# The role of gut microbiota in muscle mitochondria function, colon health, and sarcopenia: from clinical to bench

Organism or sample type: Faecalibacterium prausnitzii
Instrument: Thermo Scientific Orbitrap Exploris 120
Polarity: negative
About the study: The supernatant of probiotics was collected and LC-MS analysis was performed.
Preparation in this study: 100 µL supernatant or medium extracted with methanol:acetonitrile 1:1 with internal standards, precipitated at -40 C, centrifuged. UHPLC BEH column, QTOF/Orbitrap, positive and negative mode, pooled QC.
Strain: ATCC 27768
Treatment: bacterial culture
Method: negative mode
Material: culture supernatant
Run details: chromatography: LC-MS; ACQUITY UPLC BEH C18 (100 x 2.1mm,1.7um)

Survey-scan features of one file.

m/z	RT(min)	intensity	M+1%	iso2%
290.1	2.88	3.9e5	-	-
463.3	2.88	3.9e5	-	-
478.2	2.88	3.8e5	-	-
543.3	2.88	2.7e5	-	-
197.1	2.88	2.6e5	-	-
144.1	2.89	6.1e5	-	-
526.3	2.89	5.4e5	-	-
628.3	2.89	4.6e5	-	-
192.0	2.89	4.5e5	-	-
405.2	2.89	4.1e5	-	-
313.2	2.89	4.0e5	-	-
432.2	2.89	2.6e5	-	-
607.3	2.89	2.4e5	-	-
653.3	2.89	2.3e5	-	-
502.2	2.89	2.3e5	-	-
685.4	2.89	1.3e5	-	-
574.3	2.90	2.7e6	35	7
468.3	2.90	2.1e6	25	-
409.2	2.90	7.6e5	-	-
598.2	2.90	2.3e5	-	-
453.2	2.90	2.3e5	-	-
133.1	2.90	2.2e5	-	-
112.0	2.90	1.6e5	-	-
176.1	2.91	2.6e6	-	-
484.3	2.91	2.4e6	26	-
353.2	2.91	2.3e6	-	-
527.2	2.91	1.7e6	-	-
141.0	2.91	8.7e5	-	-
556.3	2.91	8.6e5	34	-
170.0	2.91	7.8e5	-	-
129.1	2.91	6.8e5	-	-
466.2	2.91	6.3e5	-	-
480.2	2.91	5.5e5	-	-
583.3	2.91	4.6e5	-	-
533.3	2.91	4.0e5	-	-
338.1	2.91	3.8e5	-	-
132.1	2.91	2.1e5	-	-
591.3	2.91	2.0e5	-	-
597.3	2.91	1.6e5	-	-
623.3	2.91	1.5e5	-	-
346.1	2.92	2.7e6	-	-
163.1	2.92	1.6e6	-	-
512.3	2.92	9.6e5	-	-
388.2	2.92	7.6e5	-	-
585.3	2.92	7.5e5	25	-
359.2	2.92	6.1e5	-	-
195.0	2.92	4.6e5	-	-
371.2	2.92	4.3e5	-	-
645.3	2.92	4.3e5	-	-
242.1	2.92	2.9e5	-	-
501.3	2.92	2.4e5	-	-
605.3	2.92	1.6e5	-	-
567.3	2.92	1.5e5	-	-
273.1	2.94	1.3e6	-	-
229.1	2.94	4.8e5	-	-
335.1	2.94	3.0e5	-	-
531.2	2.94	1.6e5	-	-
419.2	2.95	2.2e6	-	-
378.2	2.95	2.2e6	-	-
113.0	2.95	1.8e6	-	-
462.3	2.95	1.7e6	-	-
407.2	2.95	1.3e6	-	-
291.1	2.95	1.3e6	24	-
517.3	2.95	1.2e6	-	-
143.0	2.95	9.5e5	-	-
269.1	2.95	8.5e5	-	-
210.1	2.95	7.9e5	-	-
416.2	2.95	6.9e5	-	-
321.1	2.95	6.6e5	-	-
647.3	2.95	5.7e5	47	-
547.3	2.95	5.5e5	34	-
438.2	2.95	5.1e5	-	-
337.1	2.95	4.0e5	-	-
333.1	2.95	3.7e5	-	-
577.3	2.95	3.6e5	-	-
476.2	2.95	3.5e5	-	-
361.2	2.95	3.4e5	-	-
558.3	2.95	3.3e5	-	-
477.2	2.95	2.7e5	-	-
461.2	2.95	2.7e5	-	-
153.1	2.95	2.6e5	-	-
572.3	2.95	2.6e5	-	-
673.4	2.95	2.3e5	-	-
196.1	2.95	1.7e5	-	-
532.2	2.95	1.4e5	-	-
284.3	2.95	1.2e5	-	-
71.0	2.96	2.1e6	-	-
147.1	2.96	1.7e6	-	-
218.1	2.96	1.2e6	-	-
309.1	2.96	6.4e5	-	-
254.2	2.96	6.3e5	-	-
193.0	2.96	5.8e5	-	-
761.4	2.96	4.0e5	-	-
239.1	2.96	3.2e5	-	-
327.1	2.96	2.3e5	-	-
183.1	2.96	2.2e5	-	-
281.2	2.96	1.9e5	-	-
340.1	2.96	1.5e5	-	-
629.3	2.97	1.2e6	29	-
458.2	2.97	9.4e5	31	-
433.2	2.97	7.2e5	-	-
489.3	2.97	6.7e5	-	-
674.4	2.97	3.8e5	-	-
785.4	2.97	3.0e5	-	-
525.3	2.97	2.2e5	-	-
595.3	2.97	2.0e5	-	-
326.0	2.97	1.9e5	-	-
599.3	2.98	6.5e5	37	-
739.3	2.98	3.6e5	-	-
904.4	2.98	1.2e5	-	-
369.2	2.99	2.6e6	-	-
205.1	2.99	2.3e6	-	-
474.2	2.99	1.2e6	31	-
564.3	2.99	1.1e6	-	-
569.3	2.99	1.0e6	-	-
488.2	2.99	8.1e5	-	-
255.2	2.99	6.7e5	-	-
248.1	2.99	5.8e5	-	-
539.2	2.99	5.0e5	-	-
374.2	2.99	4.7e5	-	-
542.3	2.99	3.5e5	-	-
690.3	2.99	3.1e5	-	-
471.3	2.99	2.6e5	-	-
87.0	3.00	1.6e6	-	-
514.2	3.00	1.3e6	-	-
171.1	3.00	1.1e6	-	-
388.2	3.00	9.9e5	-	-
417.2	3.00	8.6e5	-	-
751.4	3.00	8.0e5	60	-
467.2	3.00	7.8e5	-	-
235.1	3.00	7.4e5	-	-
721.4	3.00	4.7e5	-	-
293.1	3.00	4.2e5	-	-
555.3	3.00	3.5e5	-	-
447.2	3.00	3.3e5	-	-
487.2	3.00	3.2e5	-	-
249.1	3.00	3.0e5	-	-
504.2	3.00	3.0e5	-	-
808.5	3.00	2.4e5	-	-
336.1	3.00	2.4e5	-	-
326.1	3.00	2.4e5	-	-
217.1	3.01	2.7e6	-	-
207.1	3.01	2.1e6	-	-
615.3	3.01	1.6e6	37	-
71.0	3.01	1.5e6	-	-
511.3	3.01	7.0e5	-	-
247.1	3.01	5.5e5	-	-
415.2	3.01	4.5e5	-	-
285.1	3.01	4.1e5	-	-
375.2	3.01	3.8e5	-	-
236.1	3.01	3.8e5	-	-
272.1	3.01	3.8e5	-	-
559.3	3.01	3.4e5	-	-
270.1	3.01	3.3e5	-	-
537.1	3.01	2.4e5	-	-
625.4	3.01	2.2e5	-	-
490.3	3.01	1.7e5	-	-
582.3	3.02	1.1e6	-	-
301.2	3.02	7.8e5	-	-
190.1	3.02	5.2e5	-	-
197.1	3.02	2.1e5	-	-
551.3	3.03	2.2e6	20	-
696.4	3.03	1.6e6	36	-
349.2	3.03	1.2e6	-	-
98.0	3.03	5.0e5	-	-
196.1	3.03	2.7e5	-	-
385.2	3.05	1.8e6	19	-
484.2	3.05	1.0e6	-	-
413.2	3.05	8.4e5	-	-
468.1	3.05	6.7e5	-	-
329.2	3.05	6.2e5	-	-
202.1	3.05	5.1e5	-	-
281.2	3.05	1.8e5	-	-
510.1	3.05	1.7e5	-	-
338.1	3.05	1.3e5	-	-
215.1	3.06	2.1e6	18	-
297.0	3.06	1.5e6	-	-
348.1	3.06	6.3e5	-	-
737.4	3.06	3.8e5	-	-
283.1	3.07	2.8e6	-	-
218.0	3.07	1.4e6	-	-
324.0	3.07	5.0e5	-	-
491.1	3.07	4.9e5	-	-
210.1	3.07	3.0e5	-	-
335.1	3.07	2.8e5	-	-
394.1	3.08	1.1e6	20	-
206.0	3.08	9.9e5	-	-
520.0	3.08	6.4e5	-	-
492.1	3.08	5.0e5	-	-
316.0	3.08	4.6e5	-	-
617.9	3.08	4.0e5	-	-
414.0	3.08	3.6e5	-	-
548.2	3.08	3.6e5	-	-
376.0	3.08	3.4e5	-	-
324.2	3.08	2.4e5	-	-
185.1	3.09	1.8e6	9	-
612.3	3.09	1.5e6	39	-
327.1	3.09	3.8e5	-	-
342.1	3.10	3.0e5	-	-
269.1	3.10	2.6e5	-	-
481.1	3.10	1.4e5	-	-
590.8	3.10	1.2e5	-	-
648.9	3.11	2.5e6	16	19
744.9	3.11	2.5e6	15	-
701.9	3.11	1.9e6	-	-
267.1	3.11	1.7e6	-	-
228.1	3.11	1.6e6	-	-
746.9	3.11	1.2e6	15	28
842.8	3.11	1.2e6	15	-
310.0	3.11	1.2e6	-	-
799.9	3.11	1.0e6	-	-
605.9	3.11	1.0e6	-	-
703.9	3.11	7.4e5	-	-
140.0	3.11	7.1e5	-	-
836.4	3.11	7.0e5	48	-
844.8	3.11	6.2e5	-	-
463.0	3.11	5.0e5	-	-
454.9	3.11	5.0e5	-	-
897.9	3.11	4.7e5	-	-
801.9	3.11	4.2e5	-	-
588.9	3.11	4.2e5	-	-
784.8	3.11	4.1e5	-	-
899.9	3.11	3.7e5	-	-
630.3	3.11	3.3e5	-	-
940.8	3.11	3.0e5	-	-
786.8	3.11	2.9e5	-	-
942.8	3.11	2.6e5	-	-
294.1	3.11	2.6e5	-	-
688.8	3.11	2.5e5	-	-
882.8	3.11	2.5e5	-	-
71.9	3.11	2.4e5	-	-
335.9	3.11	2.3e5	-	-
433.9	3.11	2.2e5	-	-
980.7	3.11	2.2e5	-	-
884.8	3.11	2.0e5	-	-
531.9	3.11	1.9e5	-	-
1038.8	3.11	1.9e5	-	-
366.0	3.11	1.6e5	-	-
982.7	3.11	1.3e5	-	-
453.2	3.12	2.5e6	25	-
491.2	3.12	8.8e5	-	-
310.9	3.12	4.8e5	-	-
686.8	3.12	4.2e5	-	-
589.2	3.12	3.8e5	-	-
675.4	3.12	1.9e5	-	-
687.1	3.12	1.5e5	-	-
281.2	3.12	1.4e5	-	-
387.2	3.12	1.2e5	-	-
184.1	3.14	4.9e5	-	-
541.2	3.14	1.6e5	-	-
156.1	3.15	2.4e6	-	-
274.1	3.16	1.5e6	-	-
435.2	3.16	1.3e6	-	-
354.2	3.16	1.0e6	-	-
277.0	3.16	1.0e6	-	-
284.2	3.16	1.0e6	-	-
299.1	3.16	7.2e5	-	-
338.2	3.16	6.6e5	-	-
217.0	3.16	6.6e5	-	-
475.2	3.16	6.3e5	-	-
787.3	3.16	5.5e5	-	-
364.2	3.16	5.1e5	-	-
297.1	3.16	4.4e5	-	-
237.0	3.16	3.6e5	-	-
686.3	3.16	3.4e5	-	-
320.2	3.16	3.2e5	-	-
239.1	3.16	3.2e5	-	-
314.2	3.16	2.6e5	-	-
579.8	3.16	2.3e5	-	-
608.3	3.16	2.3e5	-	-
187.1	3.17	1.4e6	-	-
633.3	3.17	1.3e6	37	-
426.2	3.17	1.2e6	-	-
207.1	3.17	6.6e5	-	-
247.1	3.17	6.4e5	-	-
610.3	3.17	3.3e5	-	-
645.4	3.17	2.7e5	-	-
369.2	3.17	2.4e5	-	-
468.3	3.17	2.2e5	-	-
722.3	3.17	1.7e5	-	-
610.8	3.17	1.6e5	-	-
83.0	3.17	1.6e5	-	-
482.3	3.17	1.5e5	-	-
1160.6	3.17	1.5e5	-	-
332.1	3.17	1.5e5	-	-
775.3	3.17	1.4e5	-	-
586.3	3.17	1.4e5	-	-
580.3	3.17	1.1e5	-	-
241.1	3.18	9.0e5	-	-
544.2	3.18	4.8e5	24	-
105.0	3.18	4.1e5	-	-
133.1	3.18	3.8e5	-	-
378.2	3.19	2.1e6	-	-
470.2	3.19	1.5e6	-	-
355.2	3.19	9.9e5	-	-
196.1	3.19	9.8e5	-	-
412.2	3.19	6.9e5	-	-
503.2	3.19	3.6e5	-	-
318.1	3.19	3.5e5	-	-
374.7	3.19	2.1e5	-	-
211.1	3.19	1.9e5	-	-
249.1	3.19	1.7e5	-	-
343.2	3.20	2.7e6	-	-
256.1	3.20	2.5e6	-	-
1122.6	3.20	2.1e6	69	23
214.1	3.20	1.8e6	-	-
182.1	3.20	1.8e6	8	-
258.1	3.20	1.7e6	-	-
188.1	3.20	1.6e6	-	-
329.1	3.20	1.6e6	-	-
1077.6	3.20	1.4e6	56	-
379.2	3.20	1.3e6	-	-
770.3	3.20	1.1e6	38	-
601.3	3.20	1.0e6	33	-
429.2	3.20	1.0e6	-	-
243.1	3.20	9.5e5	-	-
349.2	3.20	9.4e5	17	-
331.2	3.20	9.3e5	-	-
74.7	3.20	9.1e5	-	-
420.2	3.20	9.0e5	18	-
341.2	3.20	8.8e5	-	-
522.3	3.20	6.7e5	-	-
308.1	3.20	6.7e5	25	-
456.2	3.20	6.2e5	-	-
538.8	3.20	6.2e5	-	-
202.1	3.20	5.9e5	-	-
500.2	3.20	5.5e5	-	-
375.2	3.20	4.4e5	-	-
283.3	3.20	3.6e5	-	-
450.2	3.20	3.5e5	-	-
531.3	3.20	3.3e5	51	-
339.1	3.20	2.9e5	-	-
516.2	3.20	2.9e5	-	-
306.1	3.20	2.8e5	-	-
976.5	3.20	2.7e5	77	-
486.2	3.20	2.6e5	32	-
388.2	3.20	2.6e5	-	-
788.3	3.20	2.5e5	39	-
527.3	3.20	2.5e5	-	-
402.2	3.20	2.4e5	-	-
661.4	3.20	2.4e5	-	-
198.1	3.20	2.3e5	-	-
510.3	3.20	2.3e5	-	-
222.1	3.20	2.2e5	-	-
170.1	3.20	2.0e5	-	-
819.4	3.20	1.8e5	-	-
411.2	3.20	1.6e5	-	-
296.1	3.20	1.6e5	-	-
594.3	3.20	1.4e5	-	-
290.1	3.21	1.7e6	-	-
228.1	3.21	1.6e6	-	-
328.2	3.21	1.5e6	-	-
538.3	3.21	1.5e6	19	-
193.1	3.21	1.3e6	-	-
233.0	3.21	9.3e5	-	-
381.1	3.21	8.0e5	-	-
371.2	3.21	7.1e5	-	-
392.2	3.21	6.2e5	-	-
347.1	3.21	5.5e5	-	-
273.1	3.21	5.3e5	-	-
361.2	3.21	4.0e5	-	-
483.2	3.21	4.0e5	-	-
399.2	3.21	3.8e5	-	-
615.2	3.21	3.8e5	29	-
83.3	3.21	3.7e5	-	-
177.0	3.21	3.4e5	-	-
326.1	3.21	3.2e5	-	-
447.0	3.21	2.7e5	-	-
477.2	3.21	2.6e5	-	-
405.2	3.21	2.6e5	-	-
391.2	3.21	2.6e5	-	-
504.2	3.21	2.4e5	-	-
307.1	3.21	2.3e5	-	-
812.4	3.21	2.2e5	47	-
643.3	3.21	2.1e5	-	-
206.1	3.21	2.0e5	-	-
449.2	3.21	1.9e5	-	-
709.3	3.21	1.6e5	-	-
232.1	3.21	1.6e5	-	-
298.1	3.21	1.5e5	-	-
709.8	3.21	1.5e5	-	-
236.1	3.21	1.4e5	-	-
83.4	3.21	1.4e5	-	-
530.3	3.21	1.2e5	-	-
806.4	3.21	1.2e5	-	-
699.3	3.21	1.1e5	-	-
327.1	3.22	2.7e6	-	-
173.1	3.22	2.7e6	-	-
573.3	3.22	9.4e5	-	-
576.3	3.22	8.6e5	29	-
118.1	3.22	6.4e5	-	-
286.1	3.22	5.7e5	-	-
155.0	3.22	5.5e5	-	-
469.2	3.22	5.2e5	-	-
493.2	3.22	3.8e5	37	-
102.0	3.22	3.4e5	-	-
465.2	3.22	2.3e5	-	-
467.3	3.22	2.2e5	-	-
451.2	3.22	2.1e5	-	-
363.1	3.22	1.7e5	-	-
